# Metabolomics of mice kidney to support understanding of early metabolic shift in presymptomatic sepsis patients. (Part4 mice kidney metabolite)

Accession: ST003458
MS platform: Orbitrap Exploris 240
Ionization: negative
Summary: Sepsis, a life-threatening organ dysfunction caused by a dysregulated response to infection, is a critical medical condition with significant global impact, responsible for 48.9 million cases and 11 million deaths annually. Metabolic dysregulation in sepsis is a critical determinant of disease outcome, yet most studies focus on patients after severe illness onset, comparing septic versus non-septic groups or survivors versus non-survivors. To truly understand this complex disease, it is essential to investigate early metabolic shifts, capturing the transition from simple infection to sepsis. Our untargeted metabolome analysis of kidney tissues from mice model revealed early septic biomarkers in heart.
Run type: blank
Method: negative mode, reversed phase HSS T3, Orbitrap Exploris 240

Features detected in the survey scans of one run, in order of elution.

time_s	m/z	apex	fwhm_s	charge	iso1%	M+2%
837	583.810	2.7e4	3	-	-	-
837	388.890	2.5e4	5	-	-	-
838	149.004	4.6e4	46	-	-	-
838	754.739	3.3e4	13	-	-	-
838	611.717	2.5e4	4	-	-	-
838	162.934	3.7e4	44	-	-	-
839	175.961	7.4e4	7	-	-	-
839	342.825	4.3e4	7	-	-	-
839	89.941	4.1e4	12	-	-	-
839	160.893	3.2e4	7	-	-	-
839	374.132	3.2e4	11	-	-	-
839	418.845	3.0e4	14	-	-	-
839	421.842	3.0e4	8	-	-	-
839	280.869	2.8e4	9	-	-	-
840	678.796	3.7e4	6	-	-	-
840	778.711	3.3e4	11	-	-	-
840	518.832	3.1e4	9	-	-	-
840	228.896	2.8e4	3	-	-	-
840	102.957	2.7e4	3	-	-	-
840	793.690	2.6e4	6	-	-	-
840	463.890	3.6e4	7	-	-	-
840	186.113	2.8e4	7	-	-	-
841	460.213	3.2e4	7	-	-	-
841	173.876	3.1e4	22	-	-	-
842	215.934	5.3e4	5	-	-	-
842	257.919	4.2e4	50	-	-	-
842	124.891	4.0e4	79	-	-	-
842	426.829	3.7e4	51	-	-	-
842	232.840	3.5e4	13	-	-	-
842	297.925	3.3e4	15	-	-	-
842	223.902	1.1e5	5	-	-	-
842	285.853	4.4e4	7	-	-	-
842	289.895	4.0e4	19	-	-	-
842	519.778	3.5e4	11	-	-	-
842	308.864	3.5e4	4	-	-	-
842	384.874	3.2e4	11	-	-	-
842	669.749	2.9e4	7	-	-	-
843	339.807	3.5e4	36	-	-	-
843	327.831	3.4e4	15	-	-	-
843	544.819	3.4e4	16	-	-	-
843	166.994	3.0e4	3	-	-	-
843	188.888	2.8e4	14	-	-	-
844	235.827	1.2e5	5	-	-	-
844	550.799	4.4e4	22	-	-	-
844	115.957	4.3e4	5	-	-	-
844	251.914	3.8e4	18	-	-	-
844	75.009	2.5e4	7	-	-	-
844	330.899	3.7e4	9	-	-	-
844	181.907	3.5e4	15	-	-	-
844	657.716	3.3e4	21	-	-	-
844	210.867	2.9e4	4	-	-	-
845	367.877	3.6e4	11	-	-	-
845	102.957	3.1e4	11	-	-	-
845	325.907	3.0e4	9	-	-	-
845	178.904	2.9e4	7	-	-	-
845	355.849	2.6e4	8	-	-	-
846	204.018	3.4e4	14	-	-	-
846	328.891	2.9e4	16	-	-	-
846	116.907	2.9e4	18	-	-	-
846	436.132	5.4e4	100	-	-	-
846	151.884	5.3e4	26	-	-	-
846	624.707	3.5e4	20	-	-	-
846	154.974	2.9e4	22	-	-	-
846	407.878	2.8e4	4	-	-	-
846	206.855	2.7e4	9	-	-	-
847	136.984	5.0e4	36	-	-	-
847	256.868	3.1e4	20	-	-	-
847	236.920	2.8e4	9	-	-	-
847	218.860	2.6e4	5	-	-	-
847	186.934	2.5e4	18	-	-	-
848	227.796	1.2e5	3	-	-	-
848	350.857	9.2e4	3	-	-	-
848	500.784	8.8e4	8	-	-	-
848	561.865	5.9e4	28	-	-	-
848	597.789	5.6e4	9	-	-	-
848	102.942	5.1e4	37	-	-	-
848	660.709	5.0e4	10	-	-	-
848	418.846	4.9e4	4	-	-	-
848	215.934	4.8e4	5	-	-	-
848	195.811	4.6e4	15	-	-	-
848	583.810	3.7e4	5	-	-	-
848	99.962	3.6e4	18	-	-	-
848	244.884	3.6e4	13	-	-	-
848	147.935	3.2e4	19	-	-	-
848	321.872	3.0e4	4	-	-	-
848	168.836	3.8e4	31	-	-	-
848	266.919	3.5e4	14	-	-	-
848	468.816	3.4e4	9	-	-	-
848	644.850	2.9e4	13	-	-	-
849	343.893	2.9e4	9	-	-	-
850	250.884	4.6e4	10	-	-	-
850	195.855	2.9e4	8	-	-	-
850	218.868	2.9e4	5	-	-	-
851	374.132	3.9e4	22	-	-	-
851	355.158	3.0e4	5	-	-	-
851	199.894	2.7e4	7	-	-	-
852	219.951	1.3e5	38	-	-	-
852	104.929	4.7e4	40	-	-	-
852	455.786	4.1e4	19	-	-	-
852	160.893	3.9e4	22	-	-	-
